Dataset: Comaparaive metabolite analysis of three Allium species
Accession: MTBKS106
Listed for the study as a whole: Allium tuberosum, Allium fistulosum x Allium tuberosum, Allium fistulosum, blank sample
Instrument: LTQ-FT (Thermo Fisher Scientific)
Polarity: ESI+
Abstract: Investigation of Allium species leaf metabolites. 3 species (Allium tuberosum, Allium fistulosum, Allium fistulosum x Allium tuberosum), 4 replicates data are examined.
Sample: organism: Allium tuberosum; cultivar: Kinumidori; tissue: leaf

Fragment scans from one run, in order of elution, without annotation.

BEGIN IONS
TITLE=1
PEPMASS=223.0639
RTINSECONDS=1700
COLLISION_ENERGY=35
207.0452 100
208.9426 7
END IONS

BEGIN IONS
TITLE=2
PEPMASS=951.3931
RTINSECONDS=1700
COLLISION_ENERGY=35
919.2143 100
757.2450 20
828.2536 8
796.2913 6
721.3505 6
739.2542 5
END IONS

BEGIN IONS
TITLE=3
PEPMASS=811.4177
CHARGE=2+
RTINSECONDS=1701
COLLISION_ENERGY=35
737.0881 100
736.3677 90
680.1282 84
788.1733 32
1164.5914 27
722.6325 20
1165.5582 17
681.1695 15
666.4119 12
1065.4879 12
665.8063 12
1221.6235 10
801.7763 9
793.1953 9
994.5259 8
789.0501 8
728.1152 7
1166.5684 7
1066.5310 7
1222.6298 6
667.0795 4
793.8911 4
END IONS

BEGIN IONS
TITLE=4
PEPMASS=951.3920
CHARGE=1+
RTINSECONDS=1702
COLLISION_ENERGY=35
919.2785 100
757.2534 17
828.2292 8
796.2462 7
721.2897 5
739.1694 4
901.3109 3
END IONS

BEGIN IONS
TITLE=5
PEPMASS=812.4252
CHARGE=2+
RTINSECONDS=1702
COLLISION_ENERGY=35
737.5151 100
680.7665 40
736.7473 33
788.8520 19
1166.6106 13
681.5840 13
1165.7253 12
723.5639 12
794.2286 11
680.0279 10
667.0335 10
802.7438 9
666.2367 7
1066.5760 7
789.5846 6
1223.5375 6
1067.5981 5
1164.5817 5
738.5169 4
728.6557 4
1222.5751 4
722.6943 4
END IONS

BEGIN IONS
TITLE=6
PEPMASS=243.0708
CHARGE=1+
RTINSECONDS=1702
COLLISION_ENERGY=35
225.2274 100
199.0229 96
215.1596 34
202.1363 33
226.1819 25
222.1881 24
235.1512 22
234.0782 22
187.1733 21
213.1568 18
169.0028 15
224.0966 12
197.2216 12
102.1228 10
183.1795 9
216.0051 8
111.0524 7
107.0999 6
156.9865 6
171.1182 5
227.0726 4
113.0602 4
END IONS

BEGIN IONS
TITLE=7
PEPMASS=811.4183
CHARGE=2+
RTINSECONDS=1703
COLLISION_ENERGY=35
736.3630 100
737.1033 86
680.0764 75
1164.5980 25
788.0486 24
722.6685 18
666.1523 15
793.2617 15
1165.5919 14
681.0690 13
1065.5120 11
1221.5383 9
788.9748 9
801.6428 8
1066.5068 7
794.1424 6
1222.6321 6
727.6576 6
994.4753 6
1166.6154 5
666.9803 5
723.5151 5
END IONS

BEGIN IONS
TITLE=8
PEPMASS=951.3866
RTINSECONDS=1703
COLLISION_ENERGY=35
919.2929 100
757.4224 19
828.1796 8
796.2371 7
721.3614 6
739.2669 4
756.7563 4
901.3345 3
END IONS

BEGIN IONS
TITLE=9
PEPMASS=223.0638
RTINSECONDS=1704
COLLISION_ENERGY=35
207.0755 100
209.0639 8
END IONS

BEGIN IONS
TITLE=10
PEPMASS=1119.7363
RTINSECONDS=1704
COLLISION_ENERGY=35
957.6122 100
829.7666 61
1095.1960 44
783.3383 36
561.4832 29
610.5908 28
614.4760 26
692.2864 23
1075.7048 23
1047.4366 14
893.8433 13
863.1229 10
1091.5256 9
END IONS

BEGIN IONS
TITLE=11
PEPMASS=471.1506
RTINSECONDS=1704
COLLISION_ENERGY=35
455.0206 100
453.1330 87
462.0820 58
427.1628 40
424.9353 40
456.0481 33
430.0811 22
452.4476 20
217.8946 11
439.7896 10
409.2779 10
223.2424 9
293.1486 9
318.9503 8
307.1240 7
385.1728 6
368.8492 6
438.8545 6
285.1291 6
415.0781 6
415.7684 6
249.0719 5
END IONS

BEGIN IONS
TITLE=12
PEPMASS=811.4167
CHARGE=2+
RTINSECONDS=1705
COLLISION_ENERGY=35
736.6008 100
680.1225 47
737.4780 22
1164.5256 18
788.0983 16
666.0876 15
722.5892 12
1165.5737 9
1221.6365 9
681.0678 8
1065.4834 7
793.5070 7
801.6581 6
1066.5269 5
789.0330 5
1222.7025 4
727.7887 4
994.5457 3
792.7568 3
END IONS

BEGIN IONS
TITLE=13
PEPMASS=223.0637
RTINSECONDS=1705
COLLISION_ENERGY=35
207.0356 100
208.9516 8
END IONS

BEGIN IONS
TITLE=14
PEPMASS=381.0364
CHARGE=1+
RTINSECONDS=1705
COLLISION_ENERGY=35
312.9869 100
312.0031 35
END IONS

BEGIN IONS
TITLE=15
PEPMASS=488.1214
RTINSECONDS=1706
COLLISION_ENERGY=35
223.0222 100
149.0352 43
472.0349 13
470.2680 13
400.3132 7
167.0570 7
447.1571 6
442.1182 5
434.7603 5
434.0841 4
205.0184 3
399.1400 3
266.0022 3
END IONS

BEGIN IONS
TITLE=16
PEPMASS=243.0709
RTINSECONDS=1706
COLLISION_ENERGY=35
199.0197 100
225.0980 54
215.2066 47
201.8695 39
197.0073 18
183.1419 17
158.8630 12
234.2699 12
185.1425 11
169.1206 7
119.0930 7
206.9872 7
141.9991 6
211.0935 5
231.0552 5
110.9088 5
198.0203 5
226.1353 4
141.0277 3
END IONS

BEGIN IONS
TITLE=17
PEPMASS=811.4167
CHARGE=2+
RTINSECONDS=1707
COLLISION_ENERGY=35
736.5818 100
680.0882 44
737.4824 19
788.1143 18
1164.5319 17
722.5851 13
681.0193 11
1165.6147 10
665.8770 10
666.5004 8
1221.6412 8
793.1909 7
1065.4384 7
801.7213 6
794.1821 6
789.0048 5
994.4213 5
727.6398 4
1066.4551 4
1222.6260 4
1166.6147 3
728.3916 3
END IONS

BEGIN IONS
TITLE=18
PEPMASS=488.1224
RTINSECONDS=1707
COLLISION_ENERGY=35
223.0551 100
149.0949 44
446.9038 12
470.0083 7
399.1590 7
470.7614 7
442.0138 5
472.0703 5
469.2875 5
453.0494 4
END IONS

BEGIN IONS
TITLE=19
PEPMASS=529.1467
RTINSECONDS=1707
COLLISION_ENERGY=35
511.2324 100
485.1194 77
469.8169 74
464.7194 66
442.1288 57
469.1824 44
487.8842 43
281.2263 42
456.9069 39
423.9011 34
441.5049 33
443.0671 32
385.1685 30
492.9449 27
483.1040 24
496.3881 22
510.0744 18
484.4139 15
408.1229 14
409.0011 13
366.1870 13
262.9816 11
END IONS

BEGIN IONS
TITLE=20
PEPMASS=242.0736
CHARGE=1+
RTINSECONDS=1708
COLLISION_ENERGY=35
201.0433 100
224.0706 70
214.1060 41
203.9936 39
198.1399 37
225.9910 30
227.2578 29
233.9624 22
221.0977 20
219.1651 19
212.1425 16
213.1248 14
128.8860 12
171.9953 12
189.1950 11
156.1215 10
200.0849 10
158.1991 9
182.9889 9
71.0270 9
136.0354 8
176.2116 8
END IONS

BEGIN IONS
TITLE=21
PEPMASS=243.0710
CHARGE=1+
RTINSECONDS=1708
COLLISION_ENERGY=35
199.0480 100
225.2669 60
202.0219 49
235.2985 20
214.9263 15
197.1026 11
172.1991 9
222.8061 7
227.2412 7
177.1047 5
226.1290 4
233.9559 4
147.0296 4
187.2048 4
75.1025 3
240.9672 3
139.0837 3
END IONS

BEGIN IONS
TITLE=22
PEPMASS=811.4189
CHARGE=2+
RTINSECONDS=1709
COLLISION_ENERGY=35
736.5927 100
680.0610 46
737.5148 21
788.1030 18
1164.5144 14
666.0910 14
1165.5454 11
681.0345 9
1065.5699 9
723.1006 8
801.6022 7
793.5366 7
722.3745 6
727.7783 6
1221.5813 5
1222.6165 5
788.9917 4
1066.5702 4
994.4694 4
1166.5869 4
END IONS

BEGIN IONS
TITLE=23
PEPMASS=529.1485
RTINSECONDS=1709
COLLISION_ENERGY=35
469.7292 100
441.9746 87
485.1088 61
464.7480 58
510.4489 49
511.3820 47
487.9054 36
493.1422 33
281.0475 31
456.8582 23
423.9263 20
513.1938 19
443.1076 17
420.3079 17
366.2009 16
398.3480 15
384.8851 14
263.2711 14
468.8323 13
506.4897 12
431.5154 12
423.1716 11
END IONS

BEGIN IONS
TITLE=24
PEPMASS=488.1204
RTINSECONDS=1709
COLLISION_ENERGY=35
223.0017 100
149.0568 42
470.0949 18
471.9348 16
446.9462 14
469.0344 11
434.5340 6
442.1959 6
204.9597 5
452.8704 4
265.2131 3
END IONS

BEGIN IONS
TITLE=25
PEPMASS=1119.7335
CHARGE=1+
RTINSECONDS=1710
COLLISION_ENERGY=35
1100.4263 100
1071.2107 74
748.0801 65
739.6907 49
925.2646 47
891.4023 45
576.9263 45
1092.7153 24
841.2457 21
514.3247 20
861.3600 12
END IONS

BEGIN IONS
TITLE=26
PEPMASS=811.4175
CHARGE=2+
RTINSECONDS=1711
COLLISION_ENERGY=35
737.1165 100
736.3437 87
680.1003 78
788.1206 30
1164.5322 25
722.7588 22
681.0231 17
1165.5691 16
665.8230 13
1065.4252 12
1221.6060 10
793.2521 10
666.4310 10
801.6066 8
994.5119 7
728.2224 7
1222.6476 7
788.9492 7
793.9661 6
1166.6384 6
1066.5310 5
723.6152 5
END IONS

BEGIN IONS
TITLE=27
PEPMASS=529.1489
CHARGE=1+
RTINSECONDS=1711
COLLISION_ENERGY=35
469.9556 100
464.8204 69
485.2559 63
511.0027 59
442.0043 47
423.8477 44
456.8302 38
488.0197 35
281.3074 32
384.8814 20
484.3199 17
513.9764 15
504.2673 15
443.1493 14
512.9688 14
501.3954 13
489.2281 13
505.5207 11
479.9456 11
493.1633 11
366.9976 11
510.1378 10
END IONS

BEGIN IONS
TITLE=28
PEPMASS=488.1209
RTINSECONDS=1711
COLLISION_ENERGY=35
223.0068 100
149.0411 44
468.9264 30
470.0200 24
472.0632 11
434.3642 9
447.0178 8
442.0493 7
400.1557 6
416.0818 5
399.1331 4
264.9775 4
471.0509 4
204.8541 4
406.6557 4
451.3470 3
END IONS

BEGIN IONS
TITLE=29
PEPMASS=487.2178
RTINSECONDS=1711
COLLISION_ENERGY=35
469.1469 100
471.0355 29
451.0548 21
468.5420 16
398.9633 16
413.0573 15
430.9987 7
433.2023 6
249.0881 6
400.1239 6
239.2361 5
238.2803 5
287.0961 5
407.3091 4
221.1289 4
282.9901 3
376.8887 3
END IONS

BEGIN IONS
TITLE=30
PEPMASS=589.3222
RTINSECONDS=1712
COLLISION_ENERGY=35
575.1744 100
545.2783 77
571.4631 48
451.1228 26
570.4933 24
452.2188 22
503.2724 21
553.2151 20
499.0047 20
444.7532 19
558.4225 17
552.3420 13
433.0873 13
530.3666 13
543.9866 13
569.8433 13
543.1856 12
526.4107 12
544.6246 11
469.0647 11
508.1589 11
529.4166 10
END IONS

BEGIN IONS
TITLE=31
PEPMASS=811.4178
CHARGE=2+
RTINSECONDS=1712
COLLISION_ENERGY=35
737.0187 100
736.3259 91
680.5271 44
679.7989 42
788.1838 26
1164.6011 25
666.0724 21
722.6398 20
1165.5774 18
793.1285 12
1221.5706 12
1065.4521 12
727.9324 10
801.6686 8
789.0807 8
1222.5815 7
994.4036 7
793.9015 6
681.3997 6
1166.6007 5
1066.4697 5
737.9717 5
END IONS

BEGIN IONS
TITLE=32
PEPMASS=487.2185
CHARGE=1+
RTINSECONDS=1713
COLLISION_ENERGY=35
468.9772 100
451.0435 15
412.9802 15
471.0511 8
399.0121 7
239.1529 5
431.0085 5
376.9887 5
433.2520 5
221.2517 4
238.2233 4
END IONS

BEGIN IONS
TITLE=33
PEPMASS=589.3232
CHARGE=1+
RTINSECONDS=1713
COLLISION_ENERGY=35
545.1733 100
575.0789 81
573.3774 48
571.3371 43
493.0494 37
558.6169 36
353.1957 35
498.7497 26
516.8845 24
516.1755 23
487.5587 22
270.2496 21
450.1967 20
427.0963 20
503.3210 19
572.4950 18
523.3258 17
541.8785 16
408.7395 15
478.2715 14
550.0953 14
507.8239 13
END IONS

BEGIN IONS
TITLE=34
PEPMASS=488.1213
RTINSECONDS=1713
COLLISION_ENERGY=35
223.0361 100
149.0401 45
469.0163 43
469.9693 34
399.0122 17
471.9416 16
442.1192 10
239.0611 10
451.0470 5
265.1721 5
400.0331 5
266.2150 5
433.1911 5
240.2210 4
434.3695 4
453.0499 4
447.2176 4
443.2117 4
238.1295 4
472.9655 3
413.0836 3
471.0254 3
END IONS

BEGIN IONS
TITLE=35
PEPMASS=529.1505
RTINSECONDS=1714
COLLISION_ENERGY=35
511.2545 100
469.7421 79
510.5605 59
487.8752 56
485.3282 55
464.7437 44
443.2676 37
483.0450 26
442.4329 24
514.1340 20
494.3786 17
281.0898 16
400.2218 16
475.1652 16
513.0605 16
495.8100 15
362.9739 15
512.1443 15
515.0450 15
493.1089 14
457.1981 13
424.1036 13
END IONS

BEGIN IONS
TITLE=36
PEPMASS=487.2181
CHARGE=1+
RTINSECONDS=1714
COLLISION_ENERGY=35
469.0255 100
451.0922 23
413.1472 15
398.9893 11
468.4179 8
471.0129 7
432.9983 5
265.0786 4
238.1595 4
430.9056 4
407.1073 3
END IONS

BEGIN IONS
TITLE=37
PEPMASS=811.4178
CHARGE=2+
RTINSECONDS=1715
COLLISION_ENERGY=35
736.5840 100
680.0585 48
788.1148 22
737.4722 20
1164.5815 15
722.6658 11
1165.5942 9
681.0040 8
1065.3965 8
665.8333 7
666.5475 7
793.2636 7
801.7968 7
1221.5734 6
794.0383 6
1222.6400 4
994.4829 4
727.7327 4
788.9995 3
1066.5348 3
END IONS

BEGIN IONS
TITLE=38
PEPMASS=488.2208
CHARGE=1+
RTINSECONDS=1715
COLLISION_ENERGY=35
222.9248 100
470.0844 44
148.9628 39
472.0870 28
442.0272 15
400.1335 13
469.4101 7
434.8816 6
248.8556 6
472.9061 6
250.0140 5
451.8351 5
414.2420 5
434.2726 5
383.3937 5
443.3460 4
471.0156 4
446.3270 4
455.7655 4
353.2426 3
415.0415 3
392.3285 3
END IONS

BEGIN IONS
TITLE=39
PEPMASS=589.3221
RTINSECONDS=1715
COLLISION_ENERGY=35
545.2803 100
575.0262 78
558.6697 31
542.8973 27
498.9455 25
553.0716 25
427.0599 23
567.3984 21
539.2362 20
493.2626 20
508.1810 19
571.2906 19
310.9146 18
531.1533 16
353.0527 14
405.8210 14
397.2112 13
573.6854 12
470.2162 12
483.0287 11
485.2961 11
422.0232 11
END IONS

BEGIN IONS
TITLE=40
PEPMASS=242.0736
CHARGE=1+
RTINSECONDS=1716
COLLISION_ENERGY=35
224.0089 100
201.0691 94
233.2371 91
211.9120 84
198.1256 74
204.0798 72
214.0111 68
213.1797 63
228.2861 52
226.1429 46
227.2570 45
183.0727 44
196.2430 36
230.1000 36
222.8907 31
176.0957 29
221.1004 28
139.9646 28
206.0218 27
166.0518 23
210.1269 19
182.0813 19
END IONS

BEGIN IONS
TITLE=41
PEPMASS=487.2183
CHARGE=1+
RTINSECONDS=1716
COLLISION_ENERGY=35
469.1235 100
451.1377 17
471.0904 9
413.0103 9
398.9674 8
433.2024 7
239.2027 4
249.2153 4
265.1841 4
430.8156 4
221.2174 3
263.0303 3
407.0457 3
450.4454 3
END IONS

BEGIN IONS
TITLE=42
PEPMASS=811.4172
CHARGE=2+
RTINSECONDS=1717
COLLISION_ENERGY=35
736.5970 100
680.0825 48
1164.5256 17
788.0743 16
737.5711 15
722.7174 14
681.1165 8
1065.5068 8
1165.5393 7
665.8078 7
793.1712 7
801.7428 6
666.5235 6
1221.5396 6
1066.5284 4
788.9876 4
1166.5615 4
994.4675 3
308.1136 3
1222.5500 3
END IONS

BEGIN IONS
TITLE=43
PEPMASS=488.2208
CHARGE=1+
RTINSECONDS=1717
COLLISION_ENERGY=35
223.0612 100
470.0810 85
471.9583 53
469.3638 30
149.0730 28
400.1274 26
442.1439 25
472.8499 15
478.9327 14
444.1630 13
442.8621 12
447.0931 12
451.9586 11
265.2860 10
281.9707 10
434.3296 10
323.8961 9
413.3727 9
350.4225 9
427.3551 9
414.1827 8
204.8981 8
END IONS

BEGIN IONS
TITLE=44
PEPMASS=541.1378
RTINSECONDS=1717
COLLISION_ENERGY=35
455.0714 100
497.1220 57
277.0506 31
491.3187 24
509.7078 15
453.0936 9
437.1141 8
525.7974 6
381.1915 4
482.0533 3
474.8697 3
523.2013 3
510.4681 3
END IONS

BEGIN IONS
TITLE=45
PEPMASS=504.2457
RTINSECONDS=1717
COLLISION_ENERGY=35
469.0295 100
487.0274 91
486.1369 36
460.0571 22
488.1172 15
489.0307 10
413.0530 8
450.9195 7
476.2138 7
418.0483 6
495.5616 5
379.9105 5
383.1297 4
430.8330 4
413.9241 4
229.2153 4
473.0173 4
483.0987 3
342.1699 3
463.2343 3
461.2719 3
END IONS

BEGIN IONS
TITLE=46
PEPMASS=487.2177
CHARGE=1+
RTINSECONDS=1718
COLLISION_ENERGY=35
469.0073 100
450.8946 14
413.0250 13
399.0538 12
470.9184 11
265.0662 7
433.0847 6
249.1190 4
238.1481 4
431.0216 4
239.2502 3
376.9223 3
END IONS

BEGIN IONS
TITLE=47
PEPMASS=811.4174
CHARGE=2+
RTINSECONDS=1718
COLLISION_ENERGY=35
736.6077 100
680.5375 36
679.8342 29
737.4903 21
788.1019 19
1164.5787 16
1165.5796 12
722.4002 10
666.5826 10
723.1132 7
1221.5991 7
1065.4795 7
665.7858 6
801.7054 6
789.0247 6
1066.4939 6
793.3831 5
727.7776 5
793.9865 5
1222.5502 5
994.4634 5
1166.6377 4
END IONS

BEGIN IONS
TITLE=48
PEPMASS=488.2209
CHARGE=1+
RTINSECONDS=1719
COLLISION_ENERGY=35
470.0069 100
471.9702 85
400.1855 53
223.1532 37
441.9610 35
149.0006 32
399.0221 19
444.3614 17
401.1396 15
470.8297 14
267.0782 13
265.9167 12
414.1031 12
452.0488 12
447.1568 12
428.1884 11
398.2908 11
450.8784 10
458.7129 10
326.0547 9
431.9767 8
401.9006 8
END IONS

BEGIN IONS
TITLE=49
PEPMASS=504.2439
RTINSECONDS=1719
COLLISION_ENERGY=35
468.9601 100
486.3995 52
487.0530 51
460.1311 33
489.0738 19
487.9719 11
433.1743 10
451.1039 9
412.6768 9
492.5355 8
414.1392 7
495.9794 5
494.7589 5
466.6562 5
418.2127 4
413.4781 4
422.8893 4
457.9780 4
END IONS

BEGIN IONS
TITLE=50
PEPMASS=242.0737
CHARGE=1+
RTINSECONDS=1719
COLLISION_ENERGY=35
224.0647 100
214.0749 97
220.8727 65
201.0840 64
171.0998 50
212.1167 41
195.9738 39
227.9233 36
203.8183 30
227.0128 28
206.0969 28
168.1510 27
165.9685 26
167.1936 24
213.1095 21
153.9333 18
185.0117 13
132.0629 12
198.0552 12
199.2423 11
231.1758 10
116.1148 10
END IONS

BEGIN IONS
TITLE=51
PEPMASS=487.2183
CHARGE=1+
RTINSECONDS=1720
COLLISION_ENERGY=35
469.0552 100
398.9903 21
471.0557 18
451.0483 18
413.0848 16
265.0453 6
433.1081 6
431.1500 5
377.0483 4
239.2103 4
249.1175 3
END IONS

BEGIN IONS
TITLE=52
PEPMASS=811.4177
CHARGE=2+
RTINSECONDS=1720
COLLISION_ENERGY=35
736.6330 100
680.1460 45
788.1143 16
1164.5383 15
737.5158 12
722.5563 10
666.0760 9
1065.4441 9
1165.6182 9
793.2617 7
681.0606 7
1221.5786 6
801.7189 5
1066.5374 4
788.9857 4
994.4609 4
1222.6409 4
727.6653 4
723.5700 3
666.9952 3
1166.6899 3
END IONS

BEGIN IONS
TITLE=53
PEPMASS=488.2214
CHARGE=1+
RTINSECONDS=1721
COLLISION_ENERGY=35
469.9949 100
471.8751 35
441.8271 24
400.1306 18
222.9268 16
451.9575 14
399.4190 10
413.9811 8
265.3258 7
431.7588 6
429.9949 6
444.2930 6
447.0909 5
412.8172 5
406.2492 5
407.4744 5
363.1592 5
205.2236 5
266.1328 5
309.9719 4
149.1075 4
398.1776 4
END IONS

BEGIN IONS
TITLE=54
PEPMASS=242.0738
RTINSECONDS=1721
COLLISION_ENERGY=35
224.0958 100
200.9587 58
206.1852 51
225.1352 41
199.8919 34
204.1005 32
121.0890 26
168.9906 22
196.1347 21
240.2359 20
210.9273 15
185.2255 15
199.0616 13
167.9287 13
140.0763 12
182.1067 7
107.1293 7
138.0610 7
226.9249 7
219.2457 6
159.1937 4
220.2052 4
END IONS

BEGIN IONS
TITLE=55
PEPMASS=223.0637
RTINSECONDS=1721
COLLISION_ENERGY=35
207.0353 100
208.9887 7
END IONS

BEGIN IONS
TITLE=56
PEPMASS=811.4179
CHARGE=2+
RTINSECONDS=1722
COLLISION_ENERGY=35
737.1127 100
736.3816 81
680.0971 74
1164.5638 25
788.5162 21
722.6524 19
681.0112 19
1165.5396 16
787.8278 15
665.8450 13
794.1254 11
666.5319 11
1065.5461 11
1221.5701 10
793.1826 8
802.1022 8
727.6894 7
1222.6003 7
1066.6426 6
1166.5829 5
994.4736 4
801.3863 4
END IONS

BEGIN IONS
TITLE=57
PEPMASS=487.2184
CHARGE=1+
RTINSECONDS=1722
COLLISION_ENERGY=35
469.0783 100
399.0124 46
471.0049 44
265.0015 23
451.1742 17
412.8097 14
443.3470 12
400.1429 8
472.0089 8
455.0747 7
430.9555 6
239.2054 6
309.1916 6
249.0932 5
441.1297 5
433.0665 5
325.0178 5
238.2023 4
329.1702 4
395.1376 4
281.2431 4
427.1328 4
END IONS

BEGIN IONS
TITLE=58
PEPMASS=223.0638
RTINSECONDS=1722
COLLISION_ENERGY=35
207.0312 100
208.9478 8
END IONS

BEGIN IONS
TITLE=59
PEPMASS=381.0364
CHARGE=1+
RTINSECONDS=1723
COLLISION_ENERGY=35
312.9827 100
312.0046 36
340.0449 3
END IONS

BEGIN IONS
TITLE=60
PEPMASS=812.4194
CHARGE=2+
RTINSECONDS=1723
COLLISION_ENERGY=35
737.5156 100
680.7357 47
736.7599 37
789.0622 25
1166.5535 18
681.5111 16
802.7003 13
723.2030 12
1165.5024 12
679.9813 9
794.6490 8
666.9789 8
1067.5190 7
1223.5930 7
1164.5382 6
738.4975 6
1066.5530 5
793.8781 5
724.0860 5
1222.5507 5
666.1624 5
1167.6233 4
END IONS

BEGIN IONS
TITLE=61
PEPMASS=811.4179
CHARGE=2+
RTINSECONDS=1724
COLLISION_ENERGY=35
736.5898 100
680.0976 52
737.4774 20
1164.5557 19
666.0548 13
787.8938 12
681.0917 9
1165.6343 9
793.1761 9
722.3643 8
723.1309 8
801.8588 7
788.5229 7
1065.5155 7
1221.5524 6
794.0312 5
1166.5980 4
1222.5515 4
994.5402 4
727.6856 4
789.2071 4
1066.6080 4
END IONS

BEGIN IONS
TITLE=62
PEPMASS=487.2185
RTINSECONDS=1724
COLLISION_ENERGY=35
468.9709 100
399.0822 60
471.0435 48
265.0410 29
400.0556 14
443.1524 14
451.1543 11
397.1162 9
413.0864 9
249.0693 9
401.0687 7
432.9980 7
383.0512 6
205.1135 5
469.9737 5
472.1547 5
325.1767 5
455.0620 5
478.0999 4
431.2245 4
266.2341 4
311.2007 4
END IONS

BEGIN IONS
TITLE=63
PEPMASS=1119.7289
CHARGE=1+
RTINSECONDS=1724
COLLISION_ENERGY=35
1018.4008 100
1075.5464 49
957.0403 40
1068.9119 31
1091.7155 30
1101.0938 26
328.8385 24
610.3744 23
1069.5223 19
954.3893 14
596.9788 13
1106.3950 12
1013.1473 12
1039.4803 11
761.1676 11
663.7080 11
967.0245 8
484.8240 7
996.2277 7
939.9457 7
END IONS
